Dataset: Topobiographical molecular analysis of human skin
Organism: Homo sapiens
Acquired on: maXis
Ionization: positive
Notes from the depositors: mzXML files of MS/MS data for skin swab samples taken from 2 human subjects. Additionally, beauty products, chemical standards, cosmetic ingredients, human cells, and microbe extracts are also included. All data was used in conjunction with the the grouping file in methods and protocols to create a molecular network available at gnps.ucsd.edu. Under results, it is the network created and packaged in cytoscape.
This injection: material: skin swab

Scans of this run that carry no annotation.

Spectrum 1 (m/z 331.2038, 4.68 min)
strong (>30%): 149.0596 316.2834
medium (5-30%): 95.0861 105.0328 107.0843 111.0442 123.1156 127.1040 128.0619 137.0634 149.1294 150.0615 163.1447 171.0993 175.1142 181.1240 188.0658 189.1133 199.1299 203.1253 219.1324 222.1209 249.0964 255.1100 260.2032 277.2153 278.2186 279.1920 280.1994 295.1895 295.2346 298.2725 310.1474 311.1659 323.7097 324.1462

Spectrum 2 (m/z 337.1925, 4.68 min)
strong (>30%): 335.2173 335.2973 337.1973
medium (5-30%): 95.0822 105.0286 106.0417 111.1149 125.0591 128.1056 129.0686 149.0978 149.1342 166.0961 166.1294 203.1253 205.2104 207.0744 209.1107 235.1090 236.0825 242.1295 260.1454 266.0047 281.2657 295.1289 296.1374 298.2726 299.1846 299.2726 301.1797 314.0425 316.2832 317.0975 317.2884 318.2871 334.2919

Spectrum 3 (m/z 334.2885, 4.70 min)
strong (>30%): 149.0585 316.2822 334.2931
medium (5-30%): 105.0330 120.0652 150.0629 251.2426 279.1914 280.2628 298.2720 299.2743 317.2859
weak (<5%): 230.0698 254.2470 268.2710 275.2045

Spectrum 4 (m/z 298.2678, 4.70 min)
strong (>30%): 280.2613
medium (5-30%): 107.0705 109.0985 119.0175 121.0976 145.0353 163.0737 173.1597 179.1787 197.1914 201.1805 218.0097 232.1735 239.2364 250.2490 251.2537 257.2455 258.2469 259.0981 262.2467 263.0815 263.2326 275.2525 278.2456 279.1932 279.2364 281.1500 281.2644 282.2597 298.2719
weak (<5%): 149.1306 183.2171 233.1894 254.2502 260.2482 262.1504

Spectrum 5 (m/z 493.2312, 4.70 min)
strong (>30%): 121.0738 122.0954 130.0777 139.1112 152.0621 155.1049 163.1475 169.1179 171.1146 171.1328 176.0970 183.1068 227.1255 241.0758 257.1496 277.1638 283.1504 283.1838 285.1579 293.3303 303.1255 315.1041 342.1842 370.1052 372.1159 376.2579 385.1841 411.2992 446.3448 455.3510 473.2902 475.2458 476.2576 478.3382 491.2567 491.2940

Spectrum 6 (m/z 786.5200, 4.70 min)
strong (>30%): 316.2835
medium (5-30%): 119.0847 125.0591 141.0525 203.1225 236.1353 250.2527 260.2375 280.2614 288.2941 289.2851 298.2715 307.1855 317.2873 318.2872 329.6858 413.2570 419.2319 467.2197 597.8508
weak (<5%): 107.0875 124.0850 131.0870 169.0932 183.1202 197.0956 235.0939 252.2714 281.2637 305.0427 349.1955 415.2318 472.1587 579.3580 626.3437 644.6167

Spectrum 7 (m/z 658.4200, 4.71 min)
strong (>30%): 316.2839 317.2862
medium (5-30%): 123.0749 135.1164 143.0311 149.1343 159.1145 187.0911 198.1969 223.1623 251.2498 257.1559 260.2322 261.2481 278.2514 280.2616 281.2703 288.2885 298.2722 333.0698 334.2937 365.1324 367.1291 372.2233 415.2601 422.2742 484.5327
weak (<5%): 107.0843 250.2525 261.1245 281.0400 329.1265 338.2713 363.7225 477.3256 589.4897

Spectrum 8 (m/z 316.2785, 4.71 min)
strong (>30%): 280.2632
medium (5-30%): 149.0592 250.2519 281.2646 298.2724
weak (<5%): 197.1892 214.2142

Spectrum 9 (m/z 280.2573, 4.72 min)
strong (>30%): 93.0576 95.0861 99.0446 105.0348 105.0715 109.0332 109.1030 115.0530 120.0434 121.0638 123.0771 126.0884 127.0749 128.0652 130.0777 131.0819 135.0840 137.1275 148.0848 149.0289 155.1049 159.1171 174.1343 183.0960 189.1499 192.0374 193.0885 199.1609 207.1747 213.9164 215.1365 245.1087 250.2510 251.2580 265.1404 278.2434

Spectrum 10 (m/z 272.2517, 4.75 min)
strong (>30%): 254.2477
medium (5-30%): 115.0749 146.0956 181.1963 217.1612 224.2360 255.2487 272.2542
weak (<5%): 133.0468 133.0995 148.9862 149.1319 151.1538 192.0428 193.0968 207.1775 215.1919 227.0700 236.2321 253.1797

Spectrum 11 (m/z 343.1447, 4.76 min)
strong (>30%): 105.0338 163.0748
medium (5-30%): 91.0547 127.1085 129.0706 135.0771 145.1072 147.1138 151.1074 157.0825 163.1118 164.0768 171.0574 177.1195 193.1249 196.1255 199.1328 205.1279 207.0802 207.1088 209.1165 210.1182 223.1979 229.1208 243.1718 246.0776 251.1371 260.1905 263.2018 265.0944 289.1764 290.2195 291.1957 305.2545 315.2276 341.1613

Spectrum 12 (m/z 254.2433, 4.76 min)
strong (>30%): 254.2458
medium (5-30%): 97.1013 105.0328 105.0735 109.0979 117.0927 121.1000 127.1130 135.0840 135.1302 150.9852 163.0742 164.0784 165.1265 177.0930 188.0686 195.1716 197.1012 201.1862 213.1116 218.0742 219.2061 221.1916 221.2418 224.2367 225.2461 226.1751 226.2409 229.1629 235.1792 235.2005 237.1836 237.2264 243.1020 247.0923 247.1298

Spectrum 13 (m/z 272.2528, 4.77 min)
strong (>30%): 254.2469
medium (5-30%): 224.2368 236.2355 255.2505

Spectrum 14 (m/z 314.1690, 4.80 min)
strong (>30%): 149.0587
medium (5-30%): 105.0332 134.0991 135.1141 149.0216 150.0666 178.1290 179.1175 183.1014 195.0973 197.1151 277.2156 279.1466 279.1965 295.2197 298.2664
weak (<5%): 99.0426 109.0996 121.0990 126.0973 139.1182 142.0744 155.1074 179.0722 184.1008 227.1149 234.2258 236.1161 239.2241 249.2220 275.0428 283.1135 286.0953 295.1877 298.2266 312.2202

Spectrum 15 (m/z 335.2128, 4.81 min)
strong (>30%): 149.0583 150.0620 333.2002
medium (5-30%): 105.0328 106.0335 111.0772 111.1191 113.0598 125.0591 126.9830 146.0956 149.1270 168.1369 172.0522 174.1343 177.1274 179.1388 181.1240 183.0718 183.1283 189.1362 194.1231 197.1291 202.0585 210.2249 217.1562 217.1928 225.1000 227.1689 243.2136 257.1336 259.2516 280.2619 297.3415 317.2322 317.6714

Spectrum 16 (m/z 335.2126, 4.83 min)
strong (>30%): 316.2820 333.2011 335.2171
medium (5-30%): 106.0335 107.0370 113.0598 119.0868 125.1325 141.0714 147.0487 149.0605 150.0628 151.1049 203.0516 206.0715 207.0287 213.1058 223.0956 223.1355 227.0669 238.2441 239.2425 251.2347 257.1495 261.0570 279.0237 281.1777 295.2299 298.2756 299.2299 301.1383 317.2848 318.2942 320.1816 325.1995 333.1678

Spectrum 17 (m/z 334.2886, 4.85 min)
strong (>30%): 149.0585 316.2831 334.2929
medium (5-30%): 105.0330 123.1212 133.1040 150.0615 228.1196 237.1834 245.0778 280.2606 281.2492 298.2716 315.1250 315.2151 317.2898 322.0733 332.3105
weak (<5%): 93.0632 95.0848 112.0852 151.0658 163.1548 177.0850 187.1127 191.1044 193.1022 205.0879 207.1087 209.1106 221.1116 281.1864 287.1722 288.2278 293.9024 319.1613

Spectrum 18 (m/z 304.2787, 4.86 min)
strong (>30%): 268.2621 286.2730
medium (5-30%): 238.2512 250.2525 251.2412 256.2614 269.2647 287.2753
weak (<5%): 95.0855 257.2619

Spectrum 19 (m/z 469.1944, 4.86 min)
strong (>30%): 136.0864 137.0948 143.0904 147.1138 151.0340 157.0821 167.1097 167.1432 203.1394 205.1164 224.1017 225.9448 245.1366 267.1473 280.1540 283.1569 287.1218 295.2089 309.1782 311.1846 318.1534 334.0864 340.1570 351.2080 368.1531 408.9878 409.1843 415.3085 427.9309 429.3757 437.2846 443.2208 453.3614 461.7520 462.2221 467.2693

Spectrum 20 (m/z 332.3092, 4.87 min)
strong (>30%): 105.0332 149.0592 332.3134
medium (5-30%): 105.0694 106.0745 111.0814 111.1170 119.0825 120.0782 121.0978 121.8648 122.9271 123.0815 131.0977 143.1095 148.0775 150.0622 155.1038 166.1038 167.1355 173.1111 181.1614 219.0706 221.0916 233.1498 240.0981 254.2183 261.2208 279.2289 293.1648 294.0627 294.2812 295.1649 295.2845 315.1862 330.2182

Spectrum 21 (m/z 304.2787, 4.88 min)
strong (>30%): 268.2624 286.2750
medium (5-30%): 113.0632 118.0844 137.0530 139.0409 145.1000 153.1255 171.1126 183.1713 197.1319 213.2480 221.1088 222.1203 223.0168 223.2157 225.8284 228.0957 229.1208 233.1105 238.2534 240.2708 242.2441 243.0648 247.0874 250.2526 256.2626 263.0880 267.1997 269.2650 271.1659 273.0977 285.1545 285.2764 287.2774 302.0982

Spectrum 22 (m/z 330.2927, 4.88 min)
strong (>30%): 149.0587 294.2782
medium (5-30%): 95.0532 95.0841 99.0802 103.0515 105.0339 109.0664 109.1017 115.0067 116.0624 123.0705 141.0832 142.0436 148.1114 150.0616 151.0658 165.0217 176.0574 187.1400 191.1787 217.0566 218.1564 227.2018 235.1060 251.2017 261.2226 262.2570 265.2164 277.2270 295.1881 295.2247 295.2797 296.3173 311.2299 315.1393

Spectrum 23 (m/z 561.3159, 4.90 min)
strong (>30%): 213.1092 227.1283 231.1192 355.2143 373.2207 387.2379 401.2150 415.2303 525.3032 526.3065 543.3139 544.3197
medium (5-30%): 97.1013 125.0919 157.0831 171.0998 175.0985 214.1165 217.1442 245.1380 259.1684 261.1056 337.1036 369.2248 370.2317 374.2269 383.2029 388.2460 391.2284 397.2191 398.2159 416.2325 504.3416 527.3181 559.2305 559.3212

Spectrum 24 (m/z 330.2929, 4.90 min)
strong (>30%): 149.0590
medium (5-30%): 97.0700 98.9813 105.0324 111.1149 121.1022 125.0947 141.0879 149.8806 150.0606 150.0997 159.1045 191.1814 206.1857 211.1368 215.1890 223.0874 233.1075 243.0989 251.1957 260.2065 264.2609 265.0232 268.2697 276.2213 279.2386 285.1109 287.2792 289.1198 294.2800 295.2129 306.1444 312.2891 313.1273
weak (<5%): 111.0730 124.1359

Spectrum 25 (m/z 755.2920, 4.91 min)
strong (>30%): 105.0677 106.0724 107.0490 117.0739 122.0690 123.0801 131.0864 143.0851 147.1090 168.1019 179.1042 181.1053 205.1251 213.1094 232.0886 237.1499 253.1540 254.1581 268.1557 275.1253 307.1855 337.1022 358.7007 365.1951 370.2505 394.9771 396.1871 405.3413 411.1984 415.1750 455.2063 503.7747 519.3058 591.0595 637.8904 751.3378

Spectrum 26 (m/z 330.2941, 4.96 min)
strong (>30%): 149.0591 294.2785
medium (5-30%): 105.0327 107.0705 125.0969 150.0630 228.2338 262.2535 264.2661 277.2142 277.2485 282.2746 292.1942 295.2827 296.2215 296.2850 312.2885
weak (<5%): 105.0688 106.0659 123.0683 155.1025 167.0456 195.1005 265.2707 295.2227 313.2962

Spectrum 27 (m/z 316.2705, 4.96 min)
strong (>30%): 105.0326 149.0584
medium (5-30%): 91.0509 105.0654 107.0844 135.1118 137.0926 139.1089 150.0638 153.0910 155.1049 155.1421 156.1740 157.0946 166.9403 169.0857 175.1458 179.0058 222.2337 230.1181 232.1311 245.2216 246.1494 251.2400 263.2370 264.2474 265.1268 274.1303 275.1023 278.1842 279.1401 279.2339 280.2571 281.2525 298.2726 313.2434

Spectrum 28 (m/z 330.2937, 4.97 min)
strong (>30%): 149.0589 294.2780
medium (5-30%): 105.0325 211.2018 264.2666 277.2547 295.2812 312.2878 313.2888
weak (<5%): 125.0953 228.2334 292.2654

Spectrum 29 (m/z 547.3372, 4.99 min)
strong (>30%): 359.2412 387.2353 529.3364
medium (5-30%): 97.1052 101.0970 107.0865 123.0810 155.1055 173.1282 189.0541 217.1399 223.1592 227.1286 229.1418 245.1349 257.1526 281.1832 293.2144 313.1902 337.1021 338.1104 360.2473 361.1901 369.2303 371.2378 372.2477 388.2373 389.2416 511.3252 512.3235 526.9902 530.3420 531.3463 544.3443 545.3119 545.3506

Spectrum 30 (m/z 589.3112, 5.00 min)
strong (>30%): 213.1101 227.1256 383.2060 401.2148 415.2295 553.2993 571.3094
medium (5-30%): 125.0940 132.0853 139.0747 155.1030 171.1036 185.0543 189.1149 214.1134 215.1232 228.1295 245.1363 283.1502 365.1948 384.2090 385.2092 397.2201 398.2199 402.2183 403.2295 416.2328 423.1570 527.9953 535.2916 536.2910 537.3010 554.3010 555.3022 572.3123 573.3270
